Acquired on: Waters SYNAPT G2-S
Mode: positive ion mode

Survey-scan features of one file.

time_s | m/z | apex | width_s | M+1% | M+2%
1136 | 373.114 | 2.7e2 | 5 | - | -
1137 | 283.045 | 3.2e2 | 22 | - | -
1138 | 764.203 | 3.1e2 | 39 | - | -
1138 | 725.508 | 3.0e2 | 35 | - | -
1139 | 277.100 | 3.6e2 | 19 | - | -
1139 | 445.283 | 3.5e2 | 28 | - | -
1139 | 600.459 | 2.9e2 | 22 | - | -
1141 | 783.136 | 5.4e2 | 11 | - | -
1141 | 666.581 | 5.3e2 | 8 | - | -
1141 | 278.098 | 5.0e2 | 33 | - | -
1141 | 326.962 | 4.6e2 | 25 | - | -
1141 | 280.114 | 3.0e2 | 4 | - | -
1142 | 275.099 | 3.5e2 | 10 | - | -
1143 | 403.103 | 5.6e2 | 8 | - | -
1143 | 689.182 | 4.9e2 | 22 | - | -
1143 | 407.179 | 4.0e2 | 11 | - | -
1143 | 332.355 | 4.0e2 | 16 | - | -
1143 | 417.028 | 3.6e2 | 47 | - | -
1143 | 387.126 | 3.3e2 | 22 | - | -
1143 | 165.110 | 3.0e2 | 12 | - | -
1143 | 333.056 | 2.8e2 | 13 | - | -
1144 | 294.069 | 4.6e2 | 13 | - | -
1144 | 408.355 | 4.0e2 | 61 | - | -
1144 | 162.090 | 3.0e2 | 9 | - | -
1147 | 372.088 | 4.4e2 | 19 | - | -
1147 | 152.069 | 2.9e2 | 21 | - | -
1148 | 663.443 | 3.4e2 | 49 | - | -
1149 | 781.147 | 5.2e2 | 11 | - | -
1149 | 208.093 | 3.5e2 | 6 | - | -
1149 | 352.208 | 2.8e2 | 31 | - | -
1149 | 361.135 | 2.8e2 | 10 | - | -
1150 | 313.155 | 3.9e2 | 24 | - | -
1150 | 374.375 | 3.2e2 | 11 | - | -
1150 | 503.326 | 2.9e2 | 9 | - | -
1150 | 352.104 | 2.9e2 | 23 | - | -
1151 | 376.095 | 3.5e2 | 25 | - | -
1151 | 139.121 | 3.5e2 | 21 | - | -
1151 | 346.307 | 2.8e2 | 11 | - | -
1152 | 232.093 | 3.0e2 | 21 | - | -
1152 | 804.234 | 2.8e2 | 14 | - | -
1153 | 403.092 | 5.6e2 | 12 | - | -
1153 | 335.338 | 5.5e2 | 24 | - | -
1153 | 361.085 | 4.0e2 | 5 | - | -
1153 | 373.180 | 3.5e2 | 15 | - | -
1154 | 474.460 | 5.4e2 | 14 | - | -
1154 | 473.121 | 5.3e2 | 7 | - | -
1154 | 552.625 | 4.6e2 | 14 | - | -
1155 | 489.311 | 3.5e2 | 14 | - | -
1155 | 135.079 | 3.1e2 | 7 | - | -
1156 | 361.066 | 3.7e2 | 16 | - | -
1156 | 615.171 | 3.0e2 | 51 | - | -
1157 | 261.074 | 3.1e2 | 21 | - | -
1158 | 703.528 | 3.3e2 | 45 | - | -
1159 | 394.435 | 4.0e2 | 20 | - | -
1159 | 540.155 | 3.3e2 | 20 | - | -
1159 | 409.179 | 2.8e2 | 12 | - | -
1160 | 306.303 | 4.7e2 | 6 | - | -
1160 | 208.094 | 3.1e2 | 6 | - | -
1160 | 261.126 | 3.0e2 | 13 | - | -
1161 | 528.508 | 5.0e2 | 10 | - | -
1163 | 224.088 | 3.8e2 | 21 | - | -
1163 | 253.222 | 3.5e2 | 13 | - | -
1163 | 365.105 | 3.0e2 | 9 | - | -
1164 | 318.072 | 4.3e2 | 34 | - | -
1164 | 268.975 | 3.7e2 | 12 | - | -
1164 | 407.183 | 3.5e2 | 18 | - | -
1165 | 365.151 | 3.8e2 | 39 | - | -
1166 | 266.996 | 5.3e2 | 20 | - | -
1166 | 681.562 | 4.4e2 | 21 | - | -
1166 | 346.342 | 4.3e2 | 29 | - | -
1166 | 180.098 | 3.2e2 | 19 | - | -
1166 | 570.448 | 2.9e2 | 36 | - | -
1166 | 144.926 | 2.8e2 | 21 | - | -
1167 | 420.236 | 4.0e2 | 26 | - | -
1167 | 407.333 | 2.8e2 | 5 | - | -
1168 | 343.012 | 3.2e2 | 9 | - | -
1168 | 591.379 | 3.1e2 | 11 | - | -
1169 | 183.191 | 2.9e2 | 19 | - | -
1170 | 253.224 | 4.0e2 | 53 | - | -
1170 | 346.125 | 3.1e2 | 7 | - | -
1170 | 409.175 | 2.9e2 | 23 | - | -
1171 | 130.158 | 5.8e2 | 14 | - | -
1171 | 403.104 | 4.7e2 | 6 | - | -
1171 | 266.114 | 2.8e2 | 49 | - | -
1172 | 751.222 | 2.8e2 | 12 | - | -
1173 | 217.102 | 4.4e2 | 7 | - | -
1174 | 664.449 | 3.0e2 | 35 | - | -
1175 | 373.112 | 3.8e2 | 11 | - | -
1175 | 178.131 | 3.4e2 | 45 | - | -
1175 | 306.303 | 2.8e2 | 22 | - | -
1176 | 689.188 | 5.2e2 | 40 | - | -
1176 | 304.059 | 5.0e2 | 9 | - | -
1176 | 519.131 | 4.0e2 | 12 | - | -
1176 | 368.420 | 3.1e2 | 25 | - | -
1176 | 837.239 | 2.7e2 | 11 | - | -
1177 | 387.128 | 3.1e2 | 8 | - | -
1177 | 512.407 | 2.8e2 | 32 | - | -
1179 | 472.444 | 4.7e2 | 18 | - | -
1179 | 726.220 | 4.5e2 | 18 | - | -
1179 | 351.108 | 4.1e2 | 43 | - | -
1179 | 372.089 | 3.7e2 | 7 | - | -
1179 | 332.350 | 3.7e2 | 14 | - | -
1179 | 658.500 | 3.3e2 | 17 | - | -
1179 | 261.074 | 3.0e2 | 38 | - | -
1180 | 494.193 | 3.7e2 | 28 | - | -
1180 | 401.260 | 3.4e2 | 13 | - | -
1180 | 135.079 | 3.2e2 | 47 | - | -
1180 | 404.091 | 3.1e2 | 8 | - | -
1180 | 388.062 | 2.9e2 | 9 | - | -
1181 | 681.568 | 5.6e2 | 47 | - | -
1181 | 209.170 | 4.7e2 | 13 | - | -
1181 | 424.197 | 3.5e2 | 33 | - | -
1181 | 165.111 | 3.5e2 | 31 | - | -
1181 | 394.435 | 3.4e2 | 25 | - | -
1181 | 457.152 | 3.0e2 | 23 | - | -
1182 | 522.589 | 5.5e2 | 28 | - | -
1182 | 144.099 | 4.4e2 | 8 | - | -
1182 | 529.509 | 2.9e2 | 51 | - | -
1183 | 708.123 | 4.9e2 | 21 | - | -
1183 | 408.356 | 4.0e2 | 39 | - | -
1183 | 533.337 | 3.7e2 | 27 | - | -
1183 | 172.092 | 2.8e2 | 48 | - | -
1184 | 332.303 | 4.4e2 | 38 | - | -
1184 | 692.594 | 2.9e2 | 9 | - | -
1184 | 577.117 | 2.8e2 | 48 | - | -
1185 | 313.153 | 3.5e2 | 16 | - | -
1185 | 489.311 | 3.4e2 | 34 | - | -
1185 | 419.120 | 2.9e2 | 7 | - | -
1185 | 547.351 | 2.8e2 | 4 | - | -
1186 | 751.224 | 3.9e2 | 22 | - | -
1187 | 214.249 | 2.9e2 | 19 | - | -
1187 | 639.270 | 2.8e2 | 6 | - | -
1188 | 407.180 | 3.8e2 | 28 | - | -
1188 | 365.150 | 3.1e2 | 17 | - | -
1188 | 409.178 | 3.0e2 | 10 | - | -
1189 | 302.099 | 5.4e2 | 42 | - | -
1189 | 348.082 | 3.7e2 | 18 | - | -
1189 | 838.224 | 3.2e2 | 16 | - | -
1190 | 160.900 | 5.3e2 | 9 | - | -
1190 | 389.090 | 4.3e2 | 31 | - | -
1190 | 344.109 | 3.2e2 | 34 | - | -
1190 | 593.435 | 2.9e2 | 16 | - | -
1190 | 332.963 | 2.8e2 | 14 | - | -
1191 | 303.060 | 4.0e2 | 15 | - | -
1192 | 357.061 | 4.0e2 | 31 | - | -
1192 | 368.420 | 3.4e2 | 15 | - | -
1192 | 542.554 | 3.3e2 | 9 | - | -
1193 | 194.076 | 5.7e2 | 78 | - | -
1193 | 332.351 | 4.2e2 | 17 | - | -
1193 | 310.197 | 2.7e2 | 12 | - | -
1195 | 727.216 | 3.1e2 | 16 | - | -
1195 | 803.228 | 3.0e2 | 14 | - | -
1195 | 637.457 | 2.8e2 | 28 | - | -
1197 | 214.252 | 3.0e2 | 13 | - | -
1197 | 764.207 | 2.8e2 | 18 | - | -
1198 | 504.101 | 3.4e2 | 57 | - | -
1199 | 185.078 | 5.5e2 | 13 | - | -
1199 | 802.246 | 3.5e2 | 12 | - | -
1200 | 538.163 | 5.1e2 | 13 | - | -
1200 | 489.046 | 3.6e2 | 88 | - | -
1200 | 614.474 | 3.1e2 | 6 | - | -
1200 | 310.196 | 3.0e2 | 20 | - | -
1201 | 403.104 | 4.6e2 | 27 | - | -
1201 | 163.073 | 4.0e2 | 23 | - | -
1201 | 725.223 | 3.6e2 | 11 | - | -
1201 | 440.171 | 3.6e2 | 12 | - | -
1201 | 424.194 | 3.5e2 | 6 | - | -
1201 | 709.121 | 3.0e2 | 13 | - | -
1201 | 313.154 | 2.7e2 | 4 | - | -
1202 | 373.179 | 2.9e2 | 30 | - | -
1202 | 505.098 | 2.9e2 | 8 | - | -
1203 | 365.106 | 3.5e2 | 12 | - | -
1204 | 703.531 | 3.2e2 | 19 | - | -
1204 | 387.121 | 2.9e2 | 9 | - | -
1205 | 310.164 | 3.9e2 | 35 | - | -
1205 | 658.502 | 3.8e2 | 20 | - | -
1206 | 327.377 | 3.3e2 | 80 | - | -
1206 | 351.151 | 3.1e2 | 19 | - | -
1206 | 682.569 | 2.7e2 | 23 | - | -
1207 | 395.162 | 3.4e2 | 19 | - | -
1207 | 725.508 | 2.9e2 | 47 | - | -
1207 | 152.068 | 2.9e2 | 23 | - | -
1207 | 488.507 | 2.8e2 | 18 | - | -
1208 | 547.351 | 3.0e2 | 24 | - | -
1209 | 332.058 | 3.4e2 | 7 | - | -
1209 | 430.083 | 3.1e2 | 9 | - | -
1209 | 375.210 | 3.0e2 | 36 | - | -
1211 | 689.181 | 3.0e2 | 7 | - | -
1212 | 361.063 | 5.4e2 | 7 | - | -
1212 | 221.081 | 4.2e2 | 13 | - | -
1212 | 664.451 | 3.7e2 | 10 | - | -
1212 | 277.101 | 3.2e2 | 36 | - | -
1212 | 321.126 | 3.0e2 | 21 | - | -
1213 | 523.593 | 3.2e2 | 41 | - | -
1213 | 333.049 | 2.9e2 | 19 | - | -
1214 | 139.986 | 4.7e2 | 6 | - | -
1214 | 326.962 | 4.6e2 | 22 | - | -
1214 | 342.013 | 3.5e2 | 117 | - | -
1214 | 727.221 | 3.0e2 | 6 | - | -
1214 | 209.170 | 2.9e2 | 11 | - | -
